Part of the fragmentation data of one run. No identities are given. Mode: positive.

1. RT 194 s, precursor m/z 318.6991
89.0607 100
133.0862 76
177.1132 28
102.0686 25
155.0997 15
124.0801 13
80.0560 12
111.0733 10
146.0947 8
221.1409 8
178.1145 6
168.1080 6
87.0433 5
199.1242 4
175.0994 4
131.0686 4
90.0603 3

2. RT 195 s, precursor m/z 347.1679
347.1682 100
345.1634 5
166.0945 3
204.0607 3
126.0966 2
267.1479 2
195.0930 2
148.0774 1
268.0969 1
292.1302 1
336.6760 1
280.9557 1
141.0123 1
89.0613 1
129.0531 1
203.0734 1
287.1463 1
120.0822 1

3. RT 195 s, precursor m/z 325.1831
182.0821 100
164.0719 71
89.0610 33
133.0858 23
177.1131 23
136.0775 21
103.0406 16
183.0849 13
199.1259 12
221.1387 10
102.0680 10
155.1004 9
87.0464 8
90.0623 6
103.0761 6
124.0786 6
146.0888 6
126.0906 6

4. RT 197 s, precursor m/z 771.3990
771.3931 100
769.3807 50
303.1725 28
320.1956 19
209.1317 15
581.3076 15
343.1669 13
638.3511 13
84.0837 12
373.1848 11
374.1758 11
702.3984 10
260.0933 9
712.3201 9
321.2010 9
371.1653 8
579.2832 8
218.1185 8

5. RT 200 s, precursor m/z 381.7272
89.0605 100
133.0856 76
373.2148 39
166.0912 38
177.1135 33
188.1053 26
144.0777 25
210.1167 20
373.7167 13
362.7234 12
232.1277 10
221.1405 10
80.0558 9
362.2270 9
207.0519 8
359.1835 8
233.0712 7
155.0988 6

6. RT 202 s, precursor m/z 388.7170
89.0608 100
133.0850 56
103.0406 46
166.0928 34
177.1107 34
188.1054 31
87.0452 23
254.1450 21
144.0763 21
217.1057 20
195.0948 19
168.0559 19
232.1278 19
151.0690 18
210.1132 18
380.2022 17
276.1630 16
173.0822 16

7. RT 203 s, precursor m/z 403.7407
89.0599 100
133.0856 77
395.2289 64
166.0905 49
144.0787 40
188.1040 36
177.1128 33
210.1159 27
395.7320 25
232.1305 22
384.2349 20
254.1424 19
221.1381 17
265.1660 12
384.7397 11
199.1297 11
385.2400 10
396.2411 8

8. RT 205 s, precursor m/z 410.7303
103.0402 100
89.0608 80
133.0877 54
402.2168 52
217.1061 41
166.0919 39
232.1316 36
144.0792 30
188.1024 30
210.1190 27
151.0662 24
177.1114 21
103.0775 21
195.0917 19
409.1768 19
87.0450 15
147.0681 15
291.1286 15

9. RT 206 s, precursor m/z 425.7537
89.0607 100
133.0857 78
417.2392 57
188.1045 51
166.0903 47
177.1138 41
210.1186 33
144.0771 33
406.2492 30
232.1306 24
254.1423 23
417.7373 22
221.1397 18
406.7467 17
199.1258 14
134.0903 14
276.1592 13
418.2458 11

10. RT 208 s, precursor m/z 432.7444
89.0610 100
103.0399 90
424.2287 72
210.1201 58
177.1135 56
133.0865 48
173.0822 41
217.1030 32
103.0750 29
424.7290 26
243.1587 25
146.0458 24
199.1284 22
239.1258 21
332.8625 21
276.1651 18
261.1401 17
297.1577 16

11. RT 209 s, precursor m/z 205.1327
205.1307 100
178.1194 14
165.1174 6
159.0116 4
119.0031 3

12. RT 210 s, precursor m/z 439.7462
89.0607 100
133.0867 85
103.0394 43
166.0940 33
195.0927 29
210.1170 27
144.0792 27
177.1128 24
188.1055 19
232.1323 15
102.0678 15
155.1055 12
178.1170 12
221.1380 12
124.0816 11
254.1402 11
134.0941 11
217.1057 11

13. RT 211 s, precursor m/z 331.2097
331.2092 100
329.1911 20
329.1458 13
307.2162 6
234.2757 6
272.1277 5
171.0134 5
185.1068 5
116.1095 5
275.0762 5
95.0896 4
137.0107 4
146.0905 4
308.2189 4
328.2712 4
125.0997 4
227.9160 4
243.1075 4

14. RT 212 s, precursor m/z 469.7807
133.0878 100
89.0606 89
188.1049 48
461.7683 44
461.2679 41
177.1126 40
450.2762 29
210.1162 26
254.1463 25
221.1390 23
166.0892 20
232.1314 20
243.1510 17
80.0564 15
144.0781 14
175.0977 14
199.1247 14
124.0827 12

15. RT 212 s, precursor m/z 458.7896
133.0869 100
89.0606 90
177.1126 68
166.0884 33
155.1014 27
457.2339 26
265.1650 22
221.1384 20
144.0782 20
199.1283 17
243.1540 14
188.1068 12
103.0398 11
102.0687 10
124.0826 9
450.2710 9
232.1306 8
87.0456 8

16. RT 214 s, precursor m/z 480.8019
133.0867 100
89.0606 85
479.2472 56
177.1125 50
221.1380 39
166.0919 20
188.1061 16
155.0988 15
144.0785 11
472.2856 9
309.1953 8
199.1287 8
243.1477 8
124.0804 7
480.7975 7
265.1660 7
210.1177 7
80.0553 5

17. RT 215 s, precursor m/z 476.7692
133.0855 100
103.0384 84
177.1136 80
89.0614 71
221.1389 40
239.1164 38
210.1172 33
254.1490 30
468.7455 29
87.0421 29
261.1368 29
199.1258 28
175.0940 27
156.1027 26
166.0909 26
468.2714 24
145.0189 21
146.0933 20

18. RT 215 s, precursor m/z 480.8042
133.0872 100
89.0603 99
177.1128 74
479.2504 59
221.1403 57
103.0402 31
166.0913 27
155.1004 26
265.1656 26
188.1036 23
199.1264 20
472.2941 18
102.0662 15
144.0774 14
131.0697 14
459.2939 12
232.1293 11
124.0791 11

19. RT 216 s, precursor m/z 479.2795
177.1144 100
133.0878 99
89.0611 62
103.0373 52
103.0765 30
221.1441 30
124.0832 27
155.1045 23
265.1631 16
178.1159 15
455.2520 14
87.0464 13
188.1001 13
102.0663 13
445.9161 12
168.1111 12
146.1025 11
207.1047 11

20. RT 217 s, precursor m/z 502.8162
89.0606 100
133.0859 90
501.2622 57
177.1125 39
221.1385 28
166.0907 22
199.1279 17
243.1517 17
210.1178 15
144.0764 15
188.1042 13
87.0452 12
265.1672 11
131.0730 11
309.1918 10
254.1423 10
155.0971 9
103.0402 8

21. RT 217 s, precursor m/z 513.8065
89.0606 100
133.0865 94
505.2929 70
177.1125 48
210.1171 34
232.1333 31
166.0909 30
503.3085 26
513.8030 25
502.8165 25
144.0780 24
505.7923 23
254.1456 20
188.1022 16
276.1499 16
494.2937 14
506.2973 12
221.1383 10

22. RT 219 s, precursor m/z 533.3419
133.0870 100
89.0600 86
527.3022 66
177.1132 55
524.8322 45
525.3311 39
188.1039 35
527.8130 30
254.1424 24
221.1367 22
531.2829 22
516.3093 21
232.1293 21
531.7850 16
525.8253 16
531.2485 16
516.8143 15
144.0768 15

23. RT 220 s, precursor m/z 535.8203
133.0854 100
527.8079 54
89.0606 49
527.3027 46
535.8199 36
103.0408 31
177.1091 30
188.1044 30
516.3080 27
166.0904 26
210.1177 22
533.3442 21
525.3310 16
144.0771 15
524.8319 15
276.1566 14
90.0636 14
254.1477 14

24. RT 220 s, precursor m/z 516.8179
133.0877 100
177.1125 30
89.0607 28
155.1013 17
199.1261 17
221.1429 17
190.1276 12
283.1721 8
509.8089 7
87.0453 7
164.1038 7
243.1535 6
195.0962 6
132.0721 6
146.0947 6
265.1745 6
103.0391 5
512.2867 5

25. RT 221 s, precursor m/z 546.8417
89.0601 100
545.2872 94
133.0874 92
177.1119 56
221.1403 29
166.0917 22
243.1505 15
188.1038 14
155.1003 14
254.1475 14
538.3286 12
397.2451 12
265.1667 11
232.1258 10
276.1660 9
131.0724 9
199.1272 8
80.0577 8

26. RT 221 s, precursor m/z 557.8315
549.3205 100
557.8327 90
89.0610 83
133.0874 77
177.1122 62
254.1448 52
549.8231 47
232.1300 34
547.3418 33
555.3574 31
546.8426 30
188.1068 26
166.0903 22
210.1143 19
144.0800 16
283.1788 16
87.0453 15
221.1391 15

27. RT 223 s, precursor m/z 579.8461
579.8473 100
133.0872 98
571.3350 87
89.0609 65
571.8350 45
568.8579 43
577.3705 33
177.1133 33
569.3430 24
232.1315 21
188.1032 18
210.1177 17
221.1385 17
243.1540 16
298.1714 15
144.0770 15
276.1591 14
569.8604 13

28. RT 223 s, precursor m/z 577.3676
133.0872 100
89.0613 66
568.8490 40
177.1134 34
571.3385 32
175.0978 18
569.3603 15
210.1143 13
525.3015 12
296.2005 11
144.0769 11
571.8274 11
117.0961 10
575.2778 10
342.1975 10
265.1613 9
188.1110 8
243.1521 8

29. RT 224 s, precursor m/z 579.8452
89.0602 100
133.0850 99
177.1138 64
579.8469 57
571.3323 45
571.8332 45
298.1749 18
568.8473 17
195.0945 17
188.1045 16
102.0698 16
569.3597 15
221.1374 15
166.0900 13
243.1535 12
572.3333 12
124.0857 12
175.0969 12

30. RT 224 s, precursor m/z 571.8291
89.0613 100
133.0851 64
177.1158 37
210.1186 32
243.1522 26
166.0906 25
221.1402 21
217.1129 16
188.1081 15
569.3328 14
232.1304 14
144.0797 14
117.0920 13
207.1245 13
206.1216 12
265.1676 12
276.1517 11
320.1808 11

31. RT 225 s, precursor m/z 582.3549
133.0868 100
89.0609 64
177.1122 56
221.1391 49
199.1255 28
265.1642 16
579.8497 16
243.1548 15
155.1007 15
575.8389 12
580.3513 11
87.0432 11
571.3417 9
146.0927 8
102.0687 8
80.0554 7
254.1448 7
222.1405 7

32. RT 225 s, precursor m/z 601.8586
601.8571 100
133.0856 68
89.0604 59
177.1121 47
593.3530 35
599.3847 33
593.8500 29
590.8688 27
144.0770 20
599.8841 19
591.3659 18
276.1510 16
254.1438 15
87.0467 15
210.1181 15
221.1378 13
298.1660 12
188.1016 12

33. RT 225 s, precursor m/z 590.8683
133.0872 100
589.3163 89
89.0604 82
177.1120 53
221.1399 41
166.0915 20
210.1186 19
590.8726 17
243.1498 17
254.1425 15
144.0774 12
155.0974 11
154.1005 8
199.1244 8
283.1728 8
582.8601 7
208.1458 7
276.1521 6

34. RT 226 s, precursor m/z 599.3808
133.0855 100
177.1118 92
89.0609 90
590.8665 58
591.3760 45
599.3831 42
210.1140 36
596.3130 34
144.0783 27
221.1359 24
596.8152 23
103.0406 22
593.3453 21
597.8224 21
594.3470 17
102.0693 16
188.1008 16
235.1230 15

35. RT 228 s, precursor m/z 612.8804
611.3354 100
468.2501 82
133.0858 68
89.0605 57
177.1129 40
221.1415 39
593.3341 34
344.1744 29
469.2567 24
594.3419 20
180.1014 19
612.8795 18
103.0403 17
285.1603 16
343.1621 15
232.1239 15
272.1481 13
166.0886 12

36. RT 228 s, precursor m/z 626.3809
623.0321 100
133.0874 47
177.1134 31
624.0328 29
221.1389 28
89.0606 27
623.8771 12
265.1674 10
624.3751 9
615.3653 9
199.1279 8
541.0045 6
243.1521 6
124.0820 6
103.0384 5
623.3433 5
622.0349 5
155.0999 4

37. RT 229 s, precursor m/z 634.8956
133.0869 100
177.1118 64
89.0610 53
633.3397 45
221.1370 32
166.0925 27
634.8988 26
87.0458 18
265.1579 17
155.1001 16
90.0632 15
631.3731 14
353.2144 13
631.8656 12
102.0694 12
230.1497 10
243.1501 10
210.1176 9

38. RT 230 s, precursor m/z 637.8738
133.0876 100
89.0609 54
177.1118 42
221.1399 36
199.1254 24
232.1295 23
634.8873 20
265.1678 19
124.0851 18
131.0676 16
166.0918 14
298.1682 14
635.3862 14
635.9014 14
175.1012 12
633.8398 12
397.2683 12
397.1994 11

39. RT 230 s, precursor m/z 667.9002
667.8936 100
133.0859 56
659.3814 48
665.4211 44
665.9247 36
177.1115 35
89.0612 27
656.9069 23
232.1340 13
657.4062 13
666.3553 10
87.0483 10
210.1142 10
660.3939 9
639.3575 9
265.1654 8
353.2253 8
276.1563 8

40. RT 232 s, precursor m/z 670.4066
89.0606 100
133.0869 84
177.1132 78
667.8978 62
221.1398 50
243.1532 40
668.4156 34
199.1220 28
87.0450 27
265.1652 22
168.1084 21
131.0743 19
309.1894 18
103.0404 16
659.8991 14
80.0541 14
668.3744 13
222.1385 13

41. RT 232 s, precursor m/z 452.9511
89.0610 100
133.0870 100
177.1125 73
102.0690 39
188.1085 35
166.0917 34
146.0912 21
298.1569 16
221.1222 16
254.1396 15
124.0786 14
199.1253 12
175.0958 12
191.0538 12
131.0718 12
151.0726 12
178.1192 11
221.1412 11

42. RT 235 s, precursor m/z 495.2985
414.3368 100
396.3265 55
415.3406 30
397.3297 23
495.2947 17
89.0606 16
144.0793 10
177.1129 8
188.1046 8
166.0918 7
102.0690 5
210.1158 5
276.1566 5
493.2874 5
124.0807 4
398.3315 4
394.3097 4
87.0483 4

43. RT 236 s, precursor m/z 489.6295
133.0857 100
89.0611 93
177.1112 42
124.0820 35
221.1386 31
166.0891 30
199.1262 27
102.0665 23
155.1007 21
80.0556 18
146.0949 16
103.0400 16
414.3358 15
188.1020 14
396.3242 14
210.1218 14
254.1453 13
345.1430 12

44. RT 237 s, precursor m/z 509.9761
133.0872 100
89.0592 89
232.1296 64
221.1399 52
210.1158 51
177.1139 51
188.1038 39
199.1268 28
102.0716 24
254.1380 19
144.0783 19
222.1379 19
316.8509 18
164.0788 17
301.8463 17
134.0929 16
295.1683 15
497.5564 14

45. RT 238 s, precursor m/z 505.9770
177.1127 100
133.0870 86
89.0609 79
124.0817 34
102.0685 32
146.0937 24
221.1389 23
80.0546 21
155.0990 19
87.0449 13
188.1055 13
168.1068 13
210.1158 13
199.1268 12
254.1465 10
90.0627 10
103.0403 9
309.1917 8

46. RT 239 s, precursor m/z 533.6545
89.0607 100
133.0870 91
166.0911 37
177.1172 37
221.1356 37
144.0796 30
199.1264 30
102.0695 27
254.1422 25
276.1617 24
188.1077 22
243.1559 22
168.1035 18
124.0834 17
437.2405 16
155.0997 16
232.1280 16
240.1169 15

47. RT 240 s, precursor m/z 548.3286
89.0599 100
133.0873 88
221.1407 39
166.0900 35
177.1127 33
144.0767 23
146.1057 21
233.7877 21
254.1473 17
155.1004 14
199.1243 14
168.1114 13
353.2113 13
178.1155 13
334.1813 13
188.1101 13
531.2543 13
207.0548 13

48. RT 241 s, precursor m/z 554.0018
133.0875 100
89.0608 89
177.1132 86
124.0826 29
199.1263 27
243.1542 26
188.1088 26
155.1009 22
102.0681 20
146.0952 16
265.1671 15
254.1351 14
168.1081 12
548.6546 12
221.1458 12
175.0932 12
117.0903 11
276.1553 11

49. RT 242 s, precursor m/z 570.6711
133.0856 100
89.0605 97
177.1137 54
144.0792 34
210.1170 31
221.1417 29
265.1646 22
146.0928 22
188.1040 19
124.0801 18
178.1221 15
565.3391 15
166.0877 13
563.3328 13
232.1319 12
276.1560 12
567.3057 11
353.2214 11

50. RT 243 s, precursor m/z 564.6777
133.0869 100
177.1145 98
89.0612 69
199.1267 39
221.1405 36
155.1008 29
124.0827 22
102.0677 20
87.0449 17
80.0568 14
254.1384 12
168.1088 12
265.1632 10
188.1024 9
562.3044 9
243.1516 8
147.0986 8
166.0882 8

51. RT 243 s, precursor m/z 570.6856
89.0606 100
177.1129 90
133.0858 82
155.1034 36
199.1280 35
188.1036 32
124.0827 29
166.0884 23
146.0932 22
221.1332 22
276.1579 17
481.2643 14
210.1189 13
556.0362 13
117.0908 13
103.0423 12
283.1615 11
90.0651 11

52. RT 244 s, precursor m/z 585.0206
133.0876 100
89.0608 81
199.1263 58
177.1128 48
221.1360 41
80.0555 35
243.1560 31
168.1091 29
175.0976 26
134.0898 26
210.1180 25
146.0957 23
232.1341 22
250.8044 22
298.1607 21
166.0878 20
124.0811 19
579.6660 17

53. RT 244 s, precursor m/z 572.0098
133.0870 100
199.1275 51
89.0604 43
134.0881 32
102.0683 26
175.0996 23
146.0891 20
207.1245 19
177.1111 19
287.1819 19
221.1397 17
277.0950 17
166.0955 16
87.0462 15
569.3293 15
124.0825 15
225.7717 15
438.2403 15

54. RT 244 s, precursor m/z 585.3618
133.0850 100
177.1138 73
89.0602 42
155.1013 40
243.1509 30
210.1187 27
188.1045 18
204.0604 15
276.1534 15
548.3990 14
344.1985 14
117.0932 13
255.1523 13
271.1114 13
297.1675 13
124.0783 12
454.9867 12
87.0468 12

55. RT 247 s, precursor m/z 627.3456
291.1688 100
624.0303 82
177.1125 67
293.1852 59
89.0598 28
221.1392 27
625.0220 24
199.1231 23
148.0729 20
273.1609 20
623.6983 20
275.1425 17
188.1053 16
124.0791 16
610.3262 15
102.0691 15
133.0856 15
625.3684 13

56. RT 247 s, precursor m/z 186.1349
163.1169 100
145.1039 44
127.0949 25
75.0257 13
164.1120 11
121.0698 9
167.0869 9
181.1094 8
84.9553 8
165.1100 8
170.0528 8
135.0843 7
103.0589 7
128.9479 7
161.9665 7
98.0175 6
102.0712 6

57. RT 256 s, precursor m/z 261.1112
258.0441 100
229.1245 81
212.0711 57
137.0514 53
125.0929 42
123.1179 40

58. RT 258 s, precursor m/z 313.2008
313.1969 100
185.0277 20
179.1065 11
85.1008 10
119.0838 10
186.0338 9
215.1763 9
149.1001 9
311.1638 9
213.1018 8
255.0035 8
171.0098 8
311.2504 8
291.1736 6
169.1262 6
216.8734 6
214.1098 6
278.1044 5

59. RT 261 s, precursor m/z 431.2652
431.2654 100
277.2179 13
121.0658 10
413.2731 8
235.7377 7
296.9403 7
345.1063 7
267.1969 7
309.1488 7
403.0157 7
383.0622 6
415.2163 6
122.0287 6
242.8937 6
429.1828 6
195.1442 6
373.1363 6
213.0713 6

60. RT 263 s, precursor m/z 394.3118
394.3120 100
335.1875 9
211.1375 8
145.1051 8
159.0033 8
299.0905 8
163.1352 8
371.9891 8
103.0531 7
379.2868 7
392.2738 7
297.1274 7
248.9136 6
278.0923 6
279.0713 6
311.1625 6
377.1010 6
206.1859 6

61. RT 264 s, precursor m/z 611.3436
611.3494 100
293.1852 86
168.1047 59
150.0915 26
275.1757 24
294.1937 19
233.1628 14
126.0938 10
169.1081 8
608.3447 5
594.3331 5
432.1711 5
566.1917 4
101.8522 4
234.1118 4
140.0741 4
243.1761 4
206.8638 4

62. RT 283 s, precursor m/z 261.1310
261.1306 100
120.0624 11
183.1751 8
231.0953 7
237.8920 6
215.1839 6
217.1244 6
194.9365 5

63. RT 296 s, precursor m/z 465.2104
465.2132 100
405.1882 23
463.2263 13
173.0162 12
160.1173 10
247.1244 10
323.1565 10
331.2289 10
115.0175 9
357.1245 9
367.2784 9
386.0915 9
89.0616 9
133.0853 9
347.2036 9
412.1517 9
343.1391 8
345.1581 8

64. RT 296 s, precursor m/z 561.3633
561.3565 100
547.1617 14
257.2341 12
480.4259 10
170.0921 10
439.2748 10
227.1157 9
437.2430 9
229.1218 9
538.8789 9
167.0792 8
192.9330 8
539.5803 8
131.0844 8
266.2080 8
546.2931 8
389.0966 7
519.1976 7

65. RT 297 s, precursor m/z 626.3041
623.0333 100
624.0338 26
595.3458 13
470.2640 10
541.0004 8
622.0328 7
246.9223 6
393.9731 6
289.9481 5
622.9470 5
291.9363 4
247.9348 4
351.9580 4
267.9391 3
212.9219 3
478.9835 3

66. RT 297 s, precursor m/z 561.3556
421.2305 100
465.5270 97
559.3611 97
388.7190 95
526.9078 92
283.0351 90
290.9943 90
282.1058 87
461.3423 87
268.1844 85
528.6262 82
541.3232 80
487.7646 75
523.2838 72
558.7901 72
400.9834 68
482.9504 65
556.6739 62

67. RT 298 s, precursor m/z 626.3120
623.0289 100
624.0369 37
596.3477 10
595.3514 10
541.0053 8
345.1811 7
414.9798 6
470.2697 5
622.0256 5
532.1794 5
331.9529 4
227.9303 4
471.2622 4
245.9404 3
246.9230 3
265.9470 3
274.9345 3

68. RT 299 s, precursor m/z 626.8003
623.0336 100
624.0324 97
595.3546 23
331.9575 22
290.9448 17
470.2673 16
413.9850 15
212.9162 14
540.9973 14
355.9421 14
622.0244 14
478.9937 13
395.9713 12
245.9367 11
299.2506 11
625.0330 11
345.1801 11
410.0922 11

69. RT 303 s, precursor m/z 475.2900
475.2919 100
430.1308 9
343.1335 8
412.1340 7
473.2942 4
119.0894 4
428.1616 4
183.1158 3
271.1427 3
300.1130 3
412.4621 3
382.2229 3
224.9870 3
239.1177 3
459.3447 3
123.1148 3
279.9754 3
281.2059 3

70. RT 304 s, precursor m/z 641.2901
343.1314 100
344.1320 33
639.3079 17
594.7914 12
334.2458 10
608.3976 10
313.2983 10
361.1463 9
79.0536 9
637.3312 9
312.1951 8
328.1937 8
593.6290 8
623.3960 8
624.9026 8
342.1945 7
349.1816 7
591.0358 7

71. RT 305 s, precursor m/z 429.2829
429.2840 100
123.1224 13
427.3011 12
180.1052 11
333.1715 10
83.0880 10
133.0629 9
403.0827 9
84.9346 9
223.1718 8
394.6662 8
95.0336 8
319.2029 8
383.7975 8
179.1786 8
170.9133 7
263.0095 7
364.1328 7

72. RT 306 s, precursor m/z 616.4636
616.4686 100
245.9373 79
246.9208 56
117.0928 55
290.9316 52
455.9886 50
558.0222 48
229.9237 41
241.9480 41
175.1323 39
212.9174 39
247.9325 39
191.9613 36
477.9869 34
274.9285 32
285.9501 31
393.9616 31
613.3328 31

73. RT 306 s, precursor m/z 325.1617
325.1645 100
323.1852 17
123.1189 9
263.1680 5
265.1426 4
243.1523 3
177.1207 3
260.0891 2
312.6877 2
95.0856 2
91.0583 2
252.1733 2
83.0116 2
105.0355 2
163.1489 2
178.9545 2
230.1123 2
289.2627 2

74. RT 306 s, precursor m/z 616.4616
540.0106 100
245.9355 94
477.9890 88
117.0928 81
616.4565 68
393.9714 57
269.9381 54
321.1481 52
175.1318 47
349.9653 44
246.9235 42
309.9516 37
267.9422 36
247.9315 35
167.9348 34
373.9637 34
131.0715 32
227.9917 32

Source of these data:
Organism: Homo sapiens
Instrument: maXis impact HD
Preparation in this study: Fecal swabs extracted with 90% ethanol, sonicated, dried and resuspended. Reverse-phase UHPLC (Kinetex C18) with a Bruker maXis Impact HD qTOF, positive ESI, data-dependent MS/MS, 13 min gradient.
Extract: 90% ethanol-water
Method: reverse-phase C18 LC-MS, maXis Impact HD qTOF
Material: stool (fecal swab)
Dataset: American Gut Phase 1 - Metabolomics
Accession: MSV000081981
